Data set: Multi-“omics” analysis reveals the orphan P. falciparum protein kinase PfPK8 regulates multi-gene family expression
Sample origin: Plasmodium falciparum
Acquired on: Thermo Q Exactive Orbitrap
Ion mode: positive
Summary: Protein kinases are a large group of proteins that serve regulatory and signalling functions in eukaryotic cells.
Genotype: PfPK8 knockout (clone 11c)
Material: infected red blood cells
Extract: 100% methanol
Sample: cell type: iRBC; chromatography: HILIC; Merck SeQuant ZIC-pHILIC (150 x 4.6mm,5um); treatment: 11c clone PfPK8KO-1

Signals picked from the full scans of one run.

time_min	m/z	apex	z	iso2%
3.64	601.517	5.5e6	1	-
3.66	766.559	3.4e7	1	12
3.66	792.574	3.4e7	1	-
3.66	790.558	2.8e7	1	-
3.66	788.543	2.1e7	1	-
3.66	764.543	1.9e7	1	-
3.66	577.517	1.1e7	1	10
3.66	814.558	1.0e7	1	-
3.66	762.528	8.8e6	1	-
3.66	603.533	8.2e6	1	-
3.66	816.573	5.0e6	1	27
3.66	575.502	4.2e6	1	-
3.66	749.532	4.0e6	1	14
3.66	840.574	3.0e6	1	-
3.66	599.502	2.9e6	1	-
3.66	778.560	2.8e6	1	-
3.66	773.532	2.5e6	1	-
3.66	780.574	2.2e6	1	-
3.66	842.589	2.1e6	1	27
3.66	85.173	2.0e6	-	-
3.66	88.064	1.9e6	-	-
3.66	738.527	1.9e6	1	-
3.66	573.486	1.8e6	1	-
3.66	87.840	1.6e6	-	-
3.66	752.543	1.6e6	1	-
3.67	775.547	3.3e6	1	-
3.67	747.516	1.9e6	1	-
3.67	771.516	1.7e6	1	-
3.75	794.587	1.0e7	1	-
3.75	812.543	9.3e6	1	-
3.75	786.528	8.9e6	1	-
3.75	810.527	3.8e6	1	-
3.75	836.543	3.6e6	1	-
3.75	838.557	3.5e6	1	-
3.77	784.512	2.4e6	1	-
3.78	909.240	3.9e6	1	47
3.78	605.547	2.9e6	1	-
3.78	878.574	2.3e6	1	-
3.78	882.605	1.7e6	-	-
3.80	760.201	8.4e6	1	58
3.80	834.220	6.4e6	1	65
3.80	688.181	5.6e6	-	-
3.80	908.239	3.9e6	-	-
3.80	584.525	2.5e6	1	-
3.80	983.259	2.1e6	-	-
3.81	638.571	2.7e7	1	-
3.81	636.556	2.3e7	1	-
3.81	339.288	2.9e6	-	-
3.81	598.539	2.0e6	-	-
3.83	612.556	2.3e7	1	11
3.83	634.540	1.9e7	1	-
3.83	610.540	1.3e7	1	-
3.83	660.556	1.2e7	1	-
3.83	632.525	6.5e6	1	-
3.83	608.525	5.3e6	1	-
3.83	686.571	4.9e6	1	-
3.83	688.585	3.0e6	1	16
3.83	684.556	2.4e6	1	-
3.83	624.556	2.1e6	1	-
3.83	656.525	1.8e6	1	-
3.84	612.162	1.3e7	1	44
3.84	686.182	1.2e7	1	-
3.84	536.165	7.6e6	1	-
3.84	610.184	3.0e6	1	-
3.84	689.181	2.5e6	-	-
3.84	880.590	2.4e6	-	-
3.84	626.571	2.3e6	1	-
3.84	984.257	1.9e6	-	-
3.84	670.468	1.6e6	1	-
3.86	640.586	1.1e7	1	11
3.86	662.570	6.0e6	1	27
3.86	658.540	5.7e6	1	-
3.86	313.273	1.8e6	-	-
3.88	552.197	2.5e6	1	-
3.88	982.260	2.3e6	-	-
3.89	538.142	8.0e6	1	32
3.89	87.624	1.8e6	-	-
3.89	1056.279	1.6e6	1	99
3.91	464.126	2.5e6	1	28
3.91	86.952	1.9e6	-	-
3.92	87.175	2.2e6	-	-
3.95	738.506	2.6e6	1	-
3.97	808.584	3.7e7	1	-
3.97	810.598	1.9e7	-	-
3.97	836.615	8.1e6	1	-
3.97	834.600	7.6e6	1	-
3.97	812.613	6.1e6	-	-
3.97	766.536	4.4e6	1	-
3.97	832.584	3.3e6	1	-
3.97	795.573	2.1e6	-	-
3.98	782.569	4.6e7	1	-
3.98	780.553	1.8e7	1	-
3.98	806.568	1.1e7	1	-
3.98	796.584	2.6e6	1	-
3.98	771.572	2.3e6	-	-
3.98	769.555	2.2e6	-	-
3.98	89.842	2.0e6	-	-
4.01	740.521	4.1e6	-	-
4.03	794.566	3.6e6	-	-
4.05	811.603	8.5e6	-	-
4.06	784.584	5.5e7	1	-
4.06	770.567	5.1e6	-	-
4.06	714.506	4.1e6	1	-
4.06	760.731	3.1e6	1	-
4.06	86.952	2.6e6	-	-
4.06	87.511	1.9e6	-	-
4.06	741.526	1.6e6	-	-
4.08	756.553	4.1e7	1	-
4.08	744.550	1.0e7	1	-
4.08	772.584	8.5e6	-	-
4.08	716.520	4.6e6	-	-
4.08	87.400	4.3e6	-	-
4.08	87.176	3.1e6	-	-
4.09	758.569	1.1e8	1	-
4.09	786.600	7.2e7	-	-
4.09	732.553	4.8e7	1	-
4.09	730.535	9.4e6	1	-
4.09	707.541	4.5e6	-	-
4.09	728.520	4.0e6	1	-
4.09	754.537	3.8e6	1	-
4.09	704.521	3.6e6	1	-
4.09	743.538	2.7e6	-	-
4.09	813.617	2.5e6	1	-
4.12	717.525	2.0e6	-	-
4.14	760.584	3.0e8	1	-
4.14	787.603	3.5e7	-	-
4.14	746.568	2.9e7	1	-
4.14	718.537	1.1e7	1	-
4.14	742.535	6.7e6	-	-
4.14	773.588	4.1e6	-	-
4.14	776.610	3.2e6	-	-
4.14	87.511	2.1e6	-	-
4.17	706.537	9.7e6	-	-
4.17	760.469	2.2e6	-	-
4.18	223.063	3.0e6	-	-
4.18	760.732	1.8e6	-	-
4.20	762.593	4.1e7	1	-
4.20	774.600	1.9e7	-	-
4.20	720.552	7.3e6	1	12
4.22	734.569	4.9e7	1	-
4.22	432.238	8.8e6	1	5
4.22	748.582	7.0e6	-	-
4.22	87.399	4.1e6	-	-
4.22	190.144	1.7e6	-	-
4.25	415.211	3.4e6	1	-
4.25	660.973	1.7e6	-	-
4.26	695.323	2.0e6	-	-
4.26	652.320	1.8e6	-	-
4.26	676.322	1.7e6	-	-
4.29	736.576	5.2e6	1	-
4.29	87.623	5.1e6	-	-
4.29	87.735	2.7e6	-	-
4.31	645.408	3.5e6	-	-
4.31	645.308	3.4e6	-	-
4.31	671.723	3.0e6	-	-
4.31	656.414	2.6e6	-	-
4.31	661.197	2.6e6	-	-
4.31	667.520	2.4e6	-	-
4.31	671.921	2.3e6	-	-
4.31	656.526	2.2e6	-	-
4.31	667.220	2.1e6	-	-
4.31	705.332	1.8e6	-	-
4.31	690.323	1.8e6	-	-
4.32	632.401	2.9e6	-	-
4.32	710.336	2.2e6	-	-
4.32	658.917	2.0e6	-	-
4.32	690.769	1.9e6	-	-
4.32	631.955	1.8e6	-	-
4.32	618.893	1.7e6	-	-
4.32	661.419	1.7e6	-	-
4.34	670.756	3.5e6	-	-
4.34	685.542	2.8e6	-	-
4.34	675.871	2.8e6	-	-
4.34	636.604	2.6e6	-	-
4.34	627.899	2.4e6	-	-
4.34	636.308	2.4e6	-	-
4.34	685.031	2.3e6	-	-
4.34	675.759	2.2e6	-	-
4.34	646.631	1.8e6	-	-
4.34	641.741	1.8e6	-	-
4.34	666.307	1.8e6	-	-
4.34	671.315	1.7e6	-	-
4.35	646.520	2.8e6	-	-
4.35	627.798	2.6e6	-	-
4.35	680.765	2.5e6	-	-
4.35	671.201	2.3e6	-	-
4.35	640.805	1.9e6	2	-
4.35	675.646	1.9e6	-	-
4.35	632.202	1.6e6	-	-
4.37	658.617	3.4e6	-	-
4.37	646.409	2.4e6	-	-
4.37	627.598	2.3e6	-	-
4.37	700.218	2.2e6	-	-
4.37	621.949	1.7e6	-	-
4.37	623.096	1.6e6	-	-
4.38	641.517	2.5e6	-	-
4.38	649.710	2.4e6	-	-
4.38	663.119	2.3e6	-	-
4.38	623.395	2.2e6	-	-
4.38	649.510	1.9e6	2	-
